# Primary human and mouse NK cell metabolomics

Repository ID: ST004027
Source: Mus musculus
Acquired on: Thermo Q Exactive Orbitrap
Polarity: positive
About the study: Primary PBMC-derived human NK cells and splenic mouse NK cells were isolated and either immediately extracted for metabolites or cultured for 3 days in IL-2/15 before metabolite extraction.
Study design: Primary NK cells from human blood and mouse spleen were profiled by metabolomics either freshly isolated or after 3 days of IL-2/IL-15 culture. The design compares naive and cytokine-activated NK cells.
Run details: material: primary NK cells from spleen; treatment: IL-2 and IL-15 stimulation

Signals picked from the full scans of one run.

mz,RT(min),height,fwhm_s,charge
255.122,5.86,3.4e3,25,-
176.092,5.86,2.7e3,21,-
198.025,5.90,1.8e4,7,-
229.118,5.90,1.2e4,19,-
271.201,5.90,9.3e3,12,-
147.076,5.90,8.2e3,7,-
258.243,5.90,3.2e3,28,-
247.129,5.90,2.7e3,9,-
259.154,5.90,2.6e3,28,-
388.341,5.90,2.5e3,23,-
128.082,5.94,1.0e4,163,-
190.107,5.94,7.4e3,16,-
288.144,5.94,5.9e3,236,-
292.175,5.94,5.0e3,177,-
370.233,5.94,3.9e3,97,-
181.097,5.94,3.8e3,60,-
91.095,5.94,3.6e3,26,-
339.621,5.94,3.6e3,16,-
448.210,5.94,3.5e3,16,-
212.081,5.98,1.5e4,28,-
100.040,5.98,1.2e4,287,-
538.162,5.98,4.9e3,25,-
385.196,5.98,4.0e3,39,-
294.134,5.98,3.8e3,21,-
223.133,5.98,3.6e3,46,-
225.112,5.98,3.6e3,39,-
232.137,5.98,3.2e3,32,-
100.087,5.98,3.0e3,18,-
161.092,5.98,2.2e3,23,-
437.345,6.02,5.5e3,182,-
195.088,6.02,3.8e3,35,-
132.066,6.02,3.6e3,23,-
363.191,6.02,3.4e3,19,-
215.139,6.02,3.2e3,19,-
200.164,6.02,2.9e3,35,-
159.157,6.02,2.9e3,21,-
150.027,6.02,2.7e3,12,-
280.121,6.02,2.5e3,19,-
116.071,6.06,1.5e4,9,-
109.076,6.06,4.1e3,32,-
151.148,6.06,4.0e3,216,-
240.159,6.06,3.9e3,18,-
139.988,6.06,3.4e3,21,-
114.111,6.06,3.2e3,39,-
212.115,6.10,3.8e3,49,-
244.190,6.10,3.4e3,23,-
358.212,6.10,3.3e3,147,-
170.092,6.14,1.6e4,23,-
237.123,6.14,3.6e3,46,-
258.206,6.14,3.1e3,14,-
264.144,6.17,4.2e3,81,-
272.258,6.17,3.9e3,21,-
299.160,6.17,3.6e3,18,-
134.097,6.17,3.6e3,16,-
262.128,6.17,3.1e3,14,-
151.123,6.17,2.7e3,14,-
244.094,6.21,7.5e3,14,-
271.238,6.21,6.5e3,11,-
240.123,6.21,3.1e3,16,-
72.081,6.25,1.1e4,145,-
170.081,6.25,3.9e3,60,-
213.216,6.25,3.8e3,23,-
261.133,6.25,2.9e3,23,-
236.149,6.25,2.6e3,28,-
250.024,6.29,4.4e3,27,-
276.180,6.29,4.2e3,46,-
179.118,6.29,4.1e3,62,-
247.118,6.29,4.0e3,58,-
231.123,6.29,3.8e3,88,-
250.128,6.29,3.2e3,101,-
177.127,6.29,3.1e3,14,-
131.107,6.29,3.0e3,32,-
284.331,6.29,2.7e3,25,-
156.102,6.32,1.5e4,18,-
249.123,6.32,6.0e3,260,-
178.036,6.32,5.2e3,161,-
244.133,6.32,3.9e3,25,-
211.200,6.32,3.7e3,23,-
127.076,6.32,3.7e3,12,-
172.170,6.32,3.4e3,83,-
161.092,6.32,3.0e3,14,-
124.084,6.32,2.4e3,12,-
130.159,6.36,1.9e4,223,-
197.128,6.36,4.7e3,221,-
162.128,6.36,3.8e3,16,-
131.082,6.36,3.8e3,65,-
234.149,6.36,3.6e3,16,-
326.196,6.36,3.6e3,18,-
173.092,6.36,3.4e3,35,-
283.165,6.36,3.2e3,25,-
175.071,6.40,5.5e3,19,-
187.133,6.40,5.0e3,32,-
331.174,6.40,4.1e3,111,-
253.143,6.40,4.0e3,42,-
177.055,6.40,3.3e3,16,-
346.222,6.40,2.2e3,18,-
215.175,6.44,1.7e4,16,-
116.075,6.44,1.4e4,19,-
116.066,6.44,1.4e4,14,-
116.074,6.44,1.0e4,19,-
